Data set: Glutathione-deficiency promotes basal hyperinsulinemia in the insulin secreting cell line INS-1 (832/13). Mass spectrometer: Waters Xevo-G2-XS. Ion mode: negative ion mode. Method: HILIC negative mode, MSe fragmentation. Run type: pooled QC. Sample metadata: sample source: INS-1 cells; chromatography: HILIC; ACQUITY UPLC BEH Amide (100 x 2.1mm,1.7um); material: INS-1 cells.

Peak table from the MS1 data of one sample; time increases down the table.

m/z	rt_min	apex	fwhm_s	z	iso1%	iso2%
153.020	1.47	3.2e3	8	-	-	-
164.033	1.47	2.1e3	12	-	-	-
662.474	1.48	1.7e4	28	1	40	-
497.166	1.48	3.1e3	41	-	-	-
257.241	1.48	3.1e3	6	-	-	-
1066.842	1.48	2.7e3	15	-	-	-
391.283	1.48	2.4e3	21	-	-	-
925.632	1.50	2.4e3	10	-	-	-
964.670	1.50	2.2e3	15	-	-	-
163.018	1.52	5.6e3	23	-	-	-
96.959	1.53	1.1e4	4	-	-	-
299.148	1.53	3.4e3	18	-	-	-
801.557	1.55	7.1e4	49	-	-	-
823.560	1.55	5.3e4	13	-	-	-
136.006	1.55	9.0e3	21	-	-	-
447.287	1.55	7.2e3	9	-	-	-
215.075	1.55	3.4e3	8	-	-	-
482.294	1.55	3.0e3	6	-	-	-
747.796	1.56	1.1e4	5	-	-	-
270.204	1.56	7.3e3	9	-	-	-
173.117	1.56	6.8e3	22	-	-	-
145.085	1.56	5.9e3	34	-	-	-
925.610	1.56	2.8e3	7	-	-	-
812.545	1.58	6.0e4	47	-	-	-
719.485	1.58	4.9e4	9	-	-	-
165.056	1.58	3.3e4	4	-	-	-
897.624	1.58	6.8e3	21	-	-	-
924.636	1.58	6.1e3	8	-	-	-
249.080	1.58	5.8e3	19	-	-	-
194.048	1.58	5.6e3	12	-	-	-
946.615	1.58	5.2e3	13	1	75	84
950.640	1.58	4.9e3	8	1	62	72
923.610	1.58	4.6e3	23	-	-	-
926.619	1.58	4.5e3	16	-	-	-
972.622	1.58	3.4e3	17	-	-	-
899.599	1.58	3.2e3	7	-	-	-
498.294	1.58	2.6e3	9	-	-	-
313.165	1.60	1.0e4	27	-	-	-
341.083	1.60	7.0e3	27	-	-	-
1038.811	1.60	3.5e3	26	1	60	-
932.612	1.60	2.3e3	6	-	-	-
934.609	1.60	2.3e3	10	-	-	-
764.801	1.62	7.6e4	18	1	5	-
766.818	1.62	7.5e4	39	1	6	-
762.789	1.62	6.6e4	18	1	3	-
256.237	1.62	4.5e4	34	1	10	-
157.086	1.62	3.6e4	15	-	-	-
356.048	1.62	3.4e4	7	-	-	-
788.812	1.62	3.2e4	13	-	-	-
722.784	1.62	1.8e4	21	-	-	-
332.057	1.62	1.8e4	7	-	-	-
782.557	1.62	1.5e4	18	-	-	-
738.780	1.62	1.5e4	16	-	-	-
369.300	1.62	1.4e4	24	1	27	-
398.097	1.62	1.1e4	9	-	-	-
552.320	1.62	1.0e4	7	-	-	-
241.073	1.62	8.3e3	10	-	-	-
765.033	1.62	8.1e3	11	-	-	-
434.024	1.62	7.8e3	9	-	-	-
709.485	1.62	7.0e3	48	-	-	-
397.330	1.62	7.0e3	6	-	-	-
763.018	1.62	6.4e3	12	-	-	-
334.055	1.62	6.4e3	7	-	-	-
767.039	1.62	6.3e3	16	-	-	-
898.578	1.62	6.0e3	6	-	-	-
298.078	1.62	5.7e3	6	-	-	-
329.237	1.62	5.2e3	13	-	-	-
580.351	1.62	5.2e3	7	-	-	-
553.317	1.62	4.1e3	6	-	-	-
210.057	1.62	4.1e3	55	-	-	-
387.146	1.62	4.0e3	13	-	-	-
328.234	1.62	2.9e3	6	-	-	-
395.241	1.62	2.4e3	17	-	-	-
267.233	1.62	2.3e3	6	-	-	-
734.487	1.63	3.8e4	25	-	-	-
355.285	1.63	2.0e4	10	1	22	-
297.152	1.63	1.7e4	59	-	-	-
333.205	1.63	1.5e4	5	-	-	-
696.479	1.63	1.4e4	52	-	-	-
187.131	1.63	1.2e4	6	-	-	-
183.101	1.63	1.1e4	6	-	-	-
232.925	1.63	9.8e3	15	-	-	-
253.217	1.63	8.1e3	42	-	-	-
181.024	1.63	7.5e3	106	-	-	-
708.491	1.63	7.5e3	35	-	-	-
694.474	1.63	7.3e3	43	-	-	-
287.222	1.63	6.9e3	8	-	-	-
469.359	1.63	5.0e3	25	-	-	-
785.536	1.63	5.0e3	41	-	-	-
661.465	1.63	4.6e3	32	-	-	-
151.038	1.63	4.4e3	30	-	-	-
706.465	1.63	4.0e3	7	1	67	-
169.085	1.63	3.9e3	9	-	-	-
137.033	1.63	3.9e3	65	-	-	-
168.063	1.63	3.5e3	9	-	-	-
483.269	1.63	3.1e3	6	-	-	-
441.320	1.63	3.1e3	7	-	-	-
439.343	1.63	3.0e3	16	-	-	-
436.283	1.63	3.0e3	35	-	-	-
335.215	1.63	2.9e3	10	-	-	-
